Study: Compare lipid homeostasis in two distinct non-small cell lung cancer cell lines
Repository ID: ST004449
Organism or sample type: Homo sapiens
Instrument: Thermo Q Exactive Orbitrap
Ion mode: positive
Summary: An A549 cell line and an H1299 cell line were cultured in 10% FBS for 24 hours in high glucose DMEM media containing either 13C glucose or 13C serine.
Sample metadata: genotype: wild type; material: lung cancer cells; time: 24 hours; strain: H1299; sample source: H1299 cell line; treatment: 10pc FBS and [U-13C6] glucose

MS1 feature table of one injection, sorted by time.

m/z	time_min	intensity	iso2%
847.6618	14.21	2.3e6	-
783.6564	14.21	7.6e5	-
551.5510	14.21	7.0e5	-
749.6645	14.21	4.4e5	-
881.6671	14.21	3.6e5	-
609.5928	14.21	3.3e5	-
763.7112	14.21	2.7e5	-
734.6155	14.22	1.9e6	12
782.6518	14.22	9.2e5	-
808.6647	14.22	6.2e5	-
555.5347	14.22	5.9e5	-
877.6551	14.22	5.8e5	-
537.5241	14.22	5.3e5	-
740.6353	14.22	5.1e5	-
859.7027	14.22	3.6e5	-
558.5446	14.22	2.9e5	-
759.6975	14.22	2.8e5	-
820.7045	14.22	2.7e5	-
765.7183	14.22	2.5e5	-
818.6964	14.23	7.2e5	-
743.6451	14.23	6.3e5	55
753.6783	14.23	5.6e5	79
828.6386	14.23	4.0e5	-
857.6566	14.23	3.3e5	-
784.5263	14.23	3.1e5	-
763.6273	14.24	1.5e6	41
818.7170	14.24	1.0e6	-
1492.1325	14.24	9.4e5	62
827.6353	14.24	4.6e5	-
880.6633	14.24	3.7e5	-
893.7781	14.24	3.5e5	-
761.7047	14.24	2.5e5	-
809.6655	14.24	1.2e6	-
876.6515	14.24	9.5e5	-
1537.1889	14.24	4.6e5	-
842.7042	14.24	4.3e5	-
767.6401	14.24	3.6e5	76
1514.1159	14.24	2.9e5	-
1600.3065	14.25	3.9e5	78
1544.2128	14.25	3.4e5	-
806.6179	14.25	3.2e5	-
844.6198	14.25	2.6e5	-
739.6233	14.25	2.6e5	-
839.6939	14.26	2.0e6	-
804.5900	14.26	1.7e6	35
807.6002	14.26	1.2e6	98
716.5590	14.26	9.6e5	-
1534.1786	14.26	8.7e5	65
737.6158	14.26	6.2e5	-
593.5551	14.26	6.0e5	-
609.6090	14.26	4.8e5	-
604.5921	14.26	3.7e5	-
768.6121	14.26	3.5e5	-
591.5485	14.26	3.2e5	-
1598.2988	14.26	3.0e5	-
831.6674	14.27	1.7e6	-
819.7200	14.27	1.1e6	52
599.5751	14.27	1.1e6	-
1586.2611	14.27	7.3e5	109
1584.2535	14.27	7.3e5	-
596.5652	14.27	6.7e5	-
603.5887	14.27	5.5e5	-
1538.1927	14.27	4.7e5	57
605.5952	14.27	4.4e5	-
819.6994	14.27	3.0e5	-
829.5815	14.27	3.0e5	-
1547.2233	14.27	3.0e5	-
1557.1655	14.27	2.7e5	-
1087.3245	14.27	2.4e5	-
584.5250	14.28	1.0e6	-
818.5676	14.28	7.0e5	-
601.5817	14.28	7.0e5	-
559.5212	14.28	6.0e5	-
826.5729	14.28	5.3e5	-
734.6058	14.28	4.8e5	-
606.5986	14.28	4.1e5	-
608.6055	14.28	3.9e5	-
556.5111	14.28	3.2e5	-
807.6217	14.28	3.2e5	-
590.5451	14.28	3.1e5	-
613.6222	14.28	2.8e5	-
719.5692	14.28	2.4e5	-
813.6071	14.29	2.3e6	43
1576.2272	14.29	1.8e6	77
814.6808	14.29	1.4e6	-
597.5685	14.29	1.2e6	-
564.5380	14.29	1.2e6	-
841.7007	14.29	1.1e6	-
1581.2438	14.29	1.0e6	71
587.5350	14.29	9.0e5	24
818.6252	14.29	7.9e5	-
563.5348	14.29	7.3e5	-
566.5447	14.29	6.6e5	-
607.6020	14.29	5.8e5	-
717.5625	14.29	5.7e5	-
570.5581	14.29	5.5e5	-
572.5650	14.29	5.2e5	-
592.5521	14.29	4.7e5	-
594.5584	14.29	4.5e5	-
557.5146	14.29	4.2e5	-
611.6157	14.29	4.2e5	-
610.6123	14.29	3.4e5	-
573.5686	14.29	3.3e5	-
555.5077	14.29	2.7e5	-
946.7194	14.30	1.5e6	19
560.5248	14.30	1.1e6	-
552.4979	14.30	1.0e6	28
846.6375	14.30	9.5e5	-
595.5619	14.30	9.4e5	-
1585.2589	14.30	7.9e5	-
561.5282	14.30	7.9e5	-
743.4743	14.30	5.1e5	-
1597.2965	14.30	4.9e5	-
958.7606	14.30	4.8e5	-
569.5553	14.30	4.7e5	-
568.5515	14.30	4.3e5	-
1599.3025	14.30	4.0e5	-
952.7397	14.30	3.9e5	-
823.7088	14.30	3.6e5	-
748.6125	14.30	3.6e5	-
576.5784	14.30	3.3e5	-
562.5313	14.31	1.0e6	-
549.4879	14.31	8.8e5	-
574.5716	14.31	5.7e5	-
769.5847	14.31	5.6e5	-
558.5179	14.31	5.4e5	-
1296.3653	14.31	4.7e5	-
512.1975	14.31	3.7e5	-
571.5618	14.31	3.6e5	-
768.5824	14.31	2.7e5	-
827.7230	14.31	2.5e5	-
960.7673	14.31	4.3e5	-
1294.3655	14.31	3.7e5	-
785.6084	14.31	2.6e5	-
817.6891	14.32	1.2e6	-
794.5692	14.32	5.7e5	-
784.6239	14.32	5.3e5	-
808.6235	14.32	5.1e5	-
782.6205	14.32	4.1e5	-
821.7031	14.32	3.5e5	-
781.6166	14.32	2.9e5	-
777.6022	14.33	1.4e6	37
780.5894	14.33	3.9e5	-
766.6149	14.33	3.6e5	-
833.6526	14.33	2.9e5	-
787.6361	14.34	4.4e5	-
954.7244	14.35	9.3e5	29
1000.8295	14.35	6.7e5	50
683.4885	14.35	3.5e5	-
1340.8876	14.35	2.7e5	-
988.7891	14.36	2.1e6	62
851.6622	14.36	1.7e6	79
670.4452	14.36	1.5e6	-
978.7557	14.36	1.4e6	50
776.6205	14.36	9.8e5	-
837.7096	14.36	9.1e5	76
992.8025	14.36	9.0e5	91
994.7176	14.36	8.7e5	23
996.8162	14.36	8.1e5	102
841.7231	14.36	6.2e5	49
630.6189	14.36	5.8e5	-
1006.7586	14.36	4.3e5	85
1122.7889	14.36	4.0e5	-
813.6228	14.36	3.8e5	-
785.6288	14.36	3.6e5	-
1010.7712	14.36	3.6e5	-
786.6325	14.36	3.0e5	-
672.5879	14.36	3.0e5	-
677.4691	14.36	2.6e5	-
781.6363	14.36	2.5e5	-
983.7732	14.37	5.2e5	-
648.6297	14.37	4.7e5	-
982.7697	14.37	4.6e5	-
966.7658	14.37	3.7e5	107
970.7784	14.37	3.5e5	-
676.4656	14.37	3.5e5	-
845.7364	14.37	2.8e5	-
679.4756	14.37	2.8e5	-
668.5746	14.37	2.4e5	-
673.5909	14.38	3.6e5	-
670.5810	14.38	3.0e5	-
835.7028	14.38	1.5e6	-
784.5861	14.38	1.2e6	-
839.6233	14.38	1.0e6	101
661.5509	14.38	6.6e5	-
855.6765	14.38	6.2e5	-
661.4401	14.38	5.7e5	-
671.5847	14.38	4.5e5	-
669.5778	14.38	3.8e5	-
658.5413	14.38	3.1e5	-
873.6204	14.38	2.4e5	-
848.6526	14.39	1.6e6	57
834.6994	14.39	1.4e6	-
862.6329	14.39	8.2e5	-
808.5854	14.39	2.7e5	-
938.6643	14.39	2.5e5	-
960.7439	14.39	2.4e5	-
637.6314	14.40	4.2e5	-
632.6145	14.40	2.7e5	-
806.7000	14.40	2.6e5	-
844.6401	14.40	2.5e5	-
757.5853	14.41	1.0e6	51
617.5642	14.41	3.8e5	-
634.6217	14.41	2.9e5	-
625.5911	14.42	1.6e6	-
627.5978	14.42	1.1e6	-
756.5820	14.42	8.6e5	-
619.5712	14.42	7.1e5	-
620.5745	14.42	6.8e5	-
629.6047	14.42	6.2e5	54
635.6247	14.42	5.0e5	-
633.6179	14.42	4.2e5	-
872.6175	14.42	3.7e5	-
872.7710	14.42	2.4e5	-
610.5410	14.43	1.3e6	27
621.5778	14.43	1.2e6	-
615.5577	14.43	8.4e5	-
589.5508	14.43	6.6e5	-
618.5677	14.43	4.0e5	-
579.5348	14.43	3.9e5	-
517.4470	14.43	3.8e5	-
594.5678	14.43	3.4e5	-
845.5871	14.43	3.2e5	-
818.6066	14.43	3.1e5	-
835.6420	14.43	2.9e5	-
578.5136	14.44	1.8e6	29
623.5846	14.44	1.5e6	-
590.5541	14.44	1.1e6	-
826.6325	14.44	1.0e6	-
773.6533	14.44	9.8e5	-
588.5475	14.44	9.5e5	-
575.5037	14.44	9.4e5	-
622.5813	14.44	8.7e5	-
914.6648	14.44	8.2e5	-
586.5407	14.44	7.9e5	-
592.5606	14.44	6.0e5	-
897.7317	14.44	4.8e5	-
585.5377	14.44	4.1e5	-
618.5063	14.44	4.0e5	-
818.5691	14.44	3.6e5	-
884.7154	14.44	3.6e5	-
860.7707	14.44	3.2e5	-
598.5816	14.44	3.0e5	-
800.5584	14.44	2.8e5	-
832.6366	14.44	2.8e5	-
837.6506	14.44	2.8e5	-
810.6374	14.44	2.6e5	-
583.5309	14.44	2.5e5	-
879.8117	14.45	2.1e6	-
792.5913	14.45	8.8e5	-
917.6750	14.45	6.7e5	66
790.5604	14.45	6.0e5	-
950.8185	14.45	2.9e5	-
584.5347	14.45	3.7e5	-
921.6880	14.45	2.9e5	-
888.6493	14.45	2.6e5	-
634.5409	14.46	7.1e5	-
827.6187	14.46	6.3e5	-
704.5597	14.46	6.1e5	-
844.5838	14.46	6.0e5	-
883.7119	14.46	5.8e5	-
848.6163	14.46	5.8e5	-
915.6682	14.46	5.1e5	-
637.5510	14.46	3.9e5	-
576.5070	14.46	3.3e5	-
920.6852	14.46	2.8e5	-
879.6984	14.47	1.6e6	81
824.6085	14.47	1.5e6	42
878.6953	14.47	1.4e6	-
875.6857	14.47	1.1e6	-
803.6838	14.47	4.8e5	63
898.7348	14.48	3.0e5	-
836.6487	14.48	2.5e5	-
870.6688	14.49	2.4e6	47
877.6927	14.49	1.5e6	-
876.6903	14.49	1.3e6	-
874.6822	14.49	1.2e6	-
886.6303	14.49	9.5e5	39
776.6177	14.49	5.5e5	-
834.6387	14.49	4.5e5	-
857.6654	14.49	4.2e5	-
889.6388	14.49	4.1e5	-
854.6555	14.49	3.7e5	-
855.6586	14.49	3.5e5	-
807.6023	14.49	3.2e5	-
791.5641	14.49	3.1e5	-
572.5251	14.49	2.9e5	-
809.6079	14.49	2.8e5	-
851.6255	14.49	2.6e5	-
537.4881	14.50	6.9e5	-
829.6253	14.50	2.7e5	-
687.5667	14.51	9.4e5	-
684.5568	14.51	5.3e5	-
787.6145	14.52	5.7e5	-
849.6197	14.52	2.4e5	-
802.5732	14.52	1.5e6	12
784.6043	14.52	1.5e6	-
758.6459	14.52	6.0e5	-
852.6487	14.53	5.2e5	-
752.6252	14.53	3.3e5	-
760.6515	14.53	2.8e5	-
902.7046	14.53	2.4e5	-
746.6068	14.54	2.4e6	-
763.5949	14.54	9.0e5	-
666.6190	14.54	7.6e5	17
754.6330	14.54	5.4e5	-
940.6804	14.54	3.4e5	65
915.6561	14.54	2.5e5	-
897.6877	14.55	1.6e6	32
801.6466	14.55	1.2e6	25
912.6465	14.55	3.0e5	-
943.6906	14.55	2.5e5	92
770.6512	14.56	1.7e6	-
782.6514	14.57	2.1e6	-
732.5815	14.57	1.9e6	-
843.6588	14.57	1.8e6	89
1177.8311	14.57	6.8e5	28
764.5985	14.57	6.2e5	-
762.5913	14.57	5.7e5	-
836.6592	14.57	5.6e5	-
1199.8133	14.57	5.4e5	29
742.6155	14.57	5.3e5	-
740.6087	14.57	4.7e5	-
844.6218	14.57	3.5e5	-
903.7079	14.57	3.2e5	-
904.7110	14.57	3.2e5	83
856.7029	14.57	2.9e5	-
907.7213	14.57	2.8e5	-
743.6188	14.58	7.9e5	83
741.6119	14.58	6.1e5	-
747.6323	14.58	4.4e5	-
737.5988	14.58	4.4e5	91
817.6826	14.58	4.1e5	-
589.4187	14.58	3.9e5	-
975.7552	14.58	3.6e5	-
854.6951	14.58	2.7e5	-
767.6084	14.58	2.4e5	-
733.5851	14.58	2.0e6	53
587.5490	14.58	1.7e6	-
755.5668	14.58	2.4e5	-
808.6524	14.59	4.9e5	75
675.6071	14.59	2.5e5	-
660.5566	14.60	8.1e5	19
663.5667	14.60	5.8e5	-
974.7516	14.60	5.8e5	-
592.5669	14.60	5.1e5	-
819.6894	14.60	3.0e5	-
810.6388	14.60	2.9e5	-
580.4135	14.60	2.6e5	-
765.6792	14.61	1.9e6	67
758.6564	14.61	1.8e6	-
757.6529	14.61	1.8e6	-
960.7355	14.61	6.6e5	25
816.6805	14.61	4.2e5	-
805.5806	14.61	3.4e5	-
818.6867	14.61	3.1e5	-
785.6074	14.62	1.8e6	-
755.6459	14.62	1.2e6	-
769.6926	14.62	9.6e5	109
740.6770	14.62	4.8e5	-
598.5410	14.62	3.9e5	-
972.7757	14.62	3.6e5	-
805.6431	14.63	1.6e6	68
586.5457	14.63	1.4e6	-
773.7057	14.63	9.3e5	62
602.5662	14.63	8.1e5	-
814.6723	14.63	5.3e5	-
601.5509	14.63	4.9e5	-
777.6410	14.63	4.2e5	-
928.8252	14.63	4.0e5	-
855.6986	14.63	3.2e5	-
1158.7868	14.64	1.6e6	29
756.6499	14.64	1.2e6	-
1148.8452	14.64	1.1e6	23
770.6042	14.64	8.6e5	-
567.5288	14.64	7.4e5	-
1118.7939	14.64	7.2e5	26
639.5667	14.64	6.8e5	29
664.6241	14.64	6.0e5	-
1158.8785	14.64	5.1e5	-
632.6347	14.64	4.8e5	-
563.5038	14.64	4.5e5	-
566.5140	14.64	4.3e5	-
777.7191	14.64	4.0e5	-
774.6828	14.64	3.8e5	-
808.6693	14.64	3.8e5	-
650.6450	14.64	3.7e5	-
801.7246	14.64	3.7e5	-
1166.9062	14.64	3.7e5	70
1176.8464	14.64	3.3e5	-
853.6922	14.64	3.2e5	-
851.6856	14.64	2.7e5	-
1154.8643	14.65	1.1e6	53
794.6055	14.65	1.0e6	-
636.5565	14.65	8.8e5	-
1170.8267	14.65	3.3e5	-
624.5015	14.65	3.0e5	-
852.6885	14.65	2.8e5	-
776.6896	14.65	2.6e5	-
810.7545	14.65	2.5e5	-
